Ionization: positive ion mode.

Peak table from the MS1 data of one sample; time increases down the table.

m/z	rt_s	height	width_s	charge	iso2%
665.703	960	2.2e1	6	-	-
631.617	960	2.1e1	5	-	-
570.609	960	2.0e1	4	-	-
643.598	961	1.9e1	4	-	-
599.528	961	1.7e1	4	-	-
478.448	961	8.1e0	4	-	-
579.575	961	3.8e1	4	-	-
510.511	961	3.3e1	3	-	-
112.522	961	3.2e1	13	-	-
224.000	961	2.8e1	6	-	-
628.591	961	2.4e1	4	-	-
115.965	961	1.4e1	6	-	-
499.506	961	1.3e1	4	-	-
472.492	961	1.2e1	3	-	-
609.630	962	3.3e1	4	-	-
574.546	962	3.2e1	6	-	-
617.598	962	2.8e1	6	-	-
512.532	962	2.5e1	3	-	-
597.636	962	1.9e1	4	-	-
229.143	962	1.0e1	5	-	-
624.646	962	4.2e1	22	-	-
621.633	962	3.7e1	5	-	-
551.540	962	3.5e1	10	-	-
637.656	962	2.8e1	6	-	-
539.547	962	2.5e1	5	-	-
612.551	962	1.5e1	6	-	-
136.028	962	1.4e1	5	-	-
571.502	962	1.1e1	3	-	-
708.535	962	1.0e1	4	-	-
182.972	963	4.0e1	11	-	-
141.963	963	3.5e1	13	-	-
647.659	963	2.5e1	4	-	-
532.497	963	2.4e1	6	-	-
186.989	963	2.0e1	8	-	-
599.657	963	8.1e0	4	-	-
635.662	963	2.5e1	5	-	-
556.587	963	2.1e1	3	-	-
504.467	963	2.0e1	5	-	-
653.670	963	1.8e1	5	-	-
630.616	964	3.8e1	4	-	-
